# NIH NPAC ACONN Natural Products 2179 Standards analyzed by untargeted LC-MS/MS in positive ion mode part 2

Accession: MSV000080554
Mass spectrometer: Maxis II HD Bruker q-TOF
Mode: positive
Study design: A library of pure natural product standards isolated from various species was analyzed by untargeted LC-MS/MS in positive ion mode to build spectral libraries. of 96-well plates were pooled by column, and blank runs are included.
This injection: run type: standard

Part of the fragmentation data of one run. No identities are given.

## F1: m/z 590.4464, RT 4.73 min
strong (>30%): 590.453
medium (5-30%): 100.112 530.430 531.436
weak (<5%): 72.080 107.090 128.105 182.046 188.072 196.166 237.080 238.021 250.148 309.217 335.249 368.146 403.720 415.995 420.746 447.700 533.436 575.831

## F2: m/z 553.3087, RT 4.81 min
strong (>30%): 251.045 307.109 363.173 419.236 475.295
medium (5-30%): 175.013 223.062 225.044 252.048 308.113 364.178 420.237
weak (<5%): 79.021 147.113 250.995 283.033 299.060 325.115 355.065 364.144 371.098 476.299

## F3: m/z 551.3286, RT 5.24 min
strong (>30%): 249.068 305.127 361.193 417.258 473.320 474.320
medium (5-30%): 147.117 173.035 250.072 282.279 298.342 306.132 307.115 418.265
weak (<5%): 111.047 118.973 171.063 305.202 363.170 437.166 474.279 481.503

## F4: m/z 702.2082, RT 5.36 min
strong (>30%): 167.055 223.063 225.043 285.010 299.062 355.070 359.030 371.102 429.090
medium (5-30%): 73.046 91.057 149.044 224.065 226.044 267.001 281.049 297.084 300.064 356.072 360.028 372.103 445.121

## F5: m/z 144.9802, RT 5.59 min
strong (>30%): 121.966
medium (5-30%): 80.934 108.950 122.970 131.960

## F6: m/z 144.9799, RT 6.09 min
strong (>30%): 121.966
medium (5-30%): 80.941 108.949 131.963
weak (<5%): 103.955

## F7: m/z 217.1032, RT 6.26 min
strong (>30%): 217.104
medium (5-30%): 80.944 92.904 105.036 133.931 135.917 142.974 160.943
weak (<5%): 94.889

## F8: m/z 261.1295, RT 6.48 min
strong (>30%): 261.129
medium (5-30%): 79.020 120.925 123.041 132.051 154.945 170.995 176.004 189.001
weak (<5%): 79.050 80.944 102.913 115.052 147.079 164.106 172.955 183.098 189.090 198.961 210.887 233.902 238.002

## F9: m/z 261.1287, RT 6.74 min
strong (>30%): 261.132
medium (5-30%): 79.021 107.049 132.917 154.948 155.943 156.962 164.110 166.099 170.992 176.002 179.111
weak (<5%): 124.937 131.084 147.080 148.961 170.964 188.969 195.008 206.121 215.122 234.985

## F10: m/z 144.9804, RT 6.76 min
strong (>30%): 121.965
medium (5-30%): 80.940 96.957 98.948 103.951 118.932 131.960 138.933
weak (<5%): 122.971

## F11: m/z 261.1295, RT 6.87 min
strong (>30%): 261.131
medium (5-30%): 82.024 105.049 105.072 122.919 152.983 154.948 155.952 156.960 164.110 170.996 194.011
weak (<5%): 92.951 104.909 116.047 116.973 145.067 157.950 165.978 187.003 190.063 200.956

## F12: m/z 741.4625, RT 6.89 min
strong (>30%): 383.141 439.204 495.267 551.331 607.394 663.457 664.461
medium (5-30%): 327.078 440.208 496.270 497.272 552.337 608.400 665.463 685.442
weak (<5%): 147.116 251.050 363.171 384.142 551.269 607.297 609.405

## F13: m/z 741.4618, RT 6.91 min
strong (>30%): 383.139 439.203 495.266 551.329 607.396 663.457 664.458
medium (5-30%): 147.117 251.048 307.110 327.079 384.142 440.208 496.269 552.331 608.394
weak (<5%): 327.028 495.199 609.397 663.356 665.461 685.441

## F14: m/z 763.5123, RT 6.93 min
strong (>30%): 101.070 102.128
medium (5-30%): 102.075 685.433
weak (<5%): 686.420 686.458 763.512

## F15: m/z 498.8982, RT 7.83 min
strong (>30%): 90.976 158.963 226.951
medium (5-30%): 120.001 132.986 171.112 173.120 211.090 221.021 223.095 227.963 235.930 265.909 325.811 344.847 358.912 399.116 417.794 439.838 458.807 477.137 479.831

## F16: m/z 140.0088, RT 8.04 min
strong (>30%): 78.996 80.991 97.006 99.003 110.009 124.964
medium (5-30%): 79.020 88.990 90.990 91.990 96.986 117.014 118.018 120.988 125.969
weak (<5%): 102.996 104.959 104.989 108.968 119.012 125.001 133.994

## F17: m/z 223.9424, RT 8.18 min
strong (>30%): 134.956 153.959 154.994 155.023
medium (5-30%): 78.013 79.020 90.948 105.042 118.924 119.929 125.968 137.008 138.952 143.980 150.950 152.965 154.937 156.946 162.972 172.955 185.949 196.954

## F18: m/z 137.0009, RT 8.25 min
strong (>30%): 77.985 86.993 95.009 95.997 116.006
medium (5-30%): 76.988 78.106 86.003 93.002 97.002 97.997 102.954 104.014 125.008
weak (<5%): 69.985 71.926 80.008 85.977 87.931 98.025 113.017 118.001

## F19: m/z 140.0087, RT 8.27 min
strong (>30%): 78.995 97.007 99.004
medium (5-30%): 77.951 80.992 83.988 86.995 101.998 108.971 111.005 118.998 121.954 122.964 124.963 127.946
weak (<5%): 76.955 90.991 94.976 106.006 116.999 137.946

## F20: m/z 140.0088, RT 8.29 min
strong (>30%): 78.994 97.007 99.001
medium (5-30%): 78.958 80.992 86.002 88.988 93.988 102.995 104.960 105.003 107.012 109.008 109.980 110.007 110.981 118.997 120.984 122.092 124.963 125.009 127.005

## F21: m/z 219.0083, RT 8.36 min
strong (>30%): 143.981 159.007
medium (5-30%): 97.006 125.971 134.957 138.997 140.993 142.973 152.962 158.952 161.991
weak (<5%): 90.943 99.002 106.977 110.985 119.930 136.022 143.910 144.941 153.920 170.983 201.006

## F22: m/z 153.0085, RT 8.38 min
strong (>30%): 78.995 97.007 140.979
medium (5-30%): 72.938 79.019 88.953 88.992 90.946 90.979 101.014 104.994 108.989 109.011 110.020 118.016 123.008 125.955 138.951 139.000 141.017 141.987 150.954

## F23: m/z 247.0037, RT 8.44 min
strong (>30%): 143.012 153.895 159.006 168.991 171.904 186.927 187.002
medium (5-30%): 108.914 109.979 125.002 125.970 140.996 141.018 143.982 168.915 189.913
weak (<5%): 90.901 97.011 99.004 109.959 155.889 171.978

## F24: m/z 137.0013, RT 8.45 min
strong (>30%): 86.992 95.008 95.999 97.003 104.015
medium (5-30%): 71.928 77.989 85.897 86.003 86.117 88.002 94.028 96.935 97.903 102.925 102.950 106.005 108.010 116.007 117.008
weak (<5%): 87.051 104.987

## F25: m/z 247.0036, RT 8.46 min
strong (>30%): 140.997 143.011 143.983 159.006 168.917 168.991 171.904 186.927 187.001
medium (5-30%): 90.904 109.980 125.002 153.892 185.009 189.913
weak (<5%): 80.992 88.991 108.914 126.924 166.993 167.018 204.940
